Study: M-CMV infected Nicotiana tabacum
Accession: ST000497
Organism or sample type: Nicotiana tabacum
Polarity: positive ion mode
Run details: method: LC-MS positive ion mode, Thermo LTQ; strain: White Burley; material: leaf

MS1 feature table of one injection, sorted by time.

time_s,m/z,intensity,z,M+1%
180,761.0,8.9e3,-,-
181,409.3,4.0e4,1,34
181,166.1,3.2e4,-,-
181,207.1,2.0e4,-,-
181,263.0,1.5e4,-,-
181,792.0,1.5e4,-,-
181,759.6,1.2e4,-,-
181,795.2,9.2e3,-,-
181,351.5,1.9e4,-,-
181,464.1,1.3e4,-,-
181,469.4,1.3e4,-,-
182,219.2,5.0e4,-,-
182,220.2,1.9e4,-,-
182,505.2,1.1e4,-,-
182,414.2,3.4e4,1,44
182,559.4,2.3e4,-,-
182,214.0,1.5e4,-,-
182,313.1,1.3e4,-,-
182,483.1,1.1e4,-,-
182,314.1,9.8e3,-,-
182,443.5,4.9e4,-,-
182,142.1,3.8e4,-,-
182,400.5,3.5e4,-,-
182,454.3,3.4e4,1,30
182,213.1,2.3e4,-,-
182,783.4,1.8e4,1,50
182,307.3,1.7e4,1,21
182,141.1,1.5e4,-,-
182,359.4,1.3e4,-,-
182,554.1,1.3e4,1,39
182,329.4,1.2e4,-,-
182,383.4,1.1e4,-,-
182,605.4,1.1e4,-,-
182,782.5,9.8e3,-,-
183,225.1,1.9e4,-,-
183,389.2,1.4e4,-,-
183,215.1,1.3e4,-,-
183,442.1,1.2e4,-,-
183,606.9,1.2e4,-,-
183,793.2,1.1e4,-,-
183,347.3,1.0e4,-,-
183,473.4,9.8e3,-,-
183,228.1,9.4e3,-,-
183,496.4,2.0e4,-,-
183,227.1,1.8e4,-,-
183,794.1,1.8e4,-,-
183,497.4,1.5e4,1,38
183,80.2,1.4e4,-,-
183,300.3,1.3e4,-,-
183,338.3,9.9e3,-,-
183,113.1,9.0e3,-,-
184,667.0,9.3e3,-,-
184,182.1,4.3e4,-,-
184,736.2,2.7e4,-,-
184,668.8,1.6e4,-,-
185,256.2,4.0e4,-,-
185,138.0,3.6e4,-,-
185,736.9,3.1e4,-,-
185,768.3,1.0e4,1,54
185,162.1,2.1e4,-,-
185,375.3,1.4e4,-,-
185,310.2,9.1e3,-,-
186,303.5,1.8e4,-,-
186,324.2,1.0e4,-,-
186,352.1,2.4e4,-,-
186,789.1,2.4e4,1,41
186,282.3,1.8e4,-,-
186,353.2,1.4e4,-,-
186,108.0,8.9e3,-,-
186,267.2,1.0e4,-,-
186,229.2,9.6e3,-,-
186,489.4,9.1e3,-,-
187,437.3,2.1e4,-,-
187,293.2,2.0e4,-,-
187,284.3,1.3e4,-,-
187,223.2,1.2e4,-,-
187,490.5,8.9e3,-,-
187,266.1,3.0e4,-,-
188,418.1,4.5e4,1,26
188,346.3,3.1e4,-,-
188,347.3,1.7e4,-,-
188,578.5,9.9e3,-,-
189,238.3,5.1e4,-,-
189,519.2,1.5e4,1,54
189,411.4,1.4e4,-,-
190,559.4,5.1e4,1,31
190,536.5,4.8e4,-,-
190,257.2,1.6e4,-,-
190,345.4,1.4e4,-,-
190,271.2,1.2e4,-,-
190,476.4,5.4e4,1,30
190,340.2,2.1e4,1,32
190,432.3,2.1e4,1,32
190,335.2,1.5e4,-,-
190,356.1,1.2e4,-,-
190,313.4,1.2e4,-,-
190,260.2,1.2e4,-,-
190,355.3,1.1e4,-,-
190,437.4,9.7e3,-,-
191,85.0,2.3e4,-,-
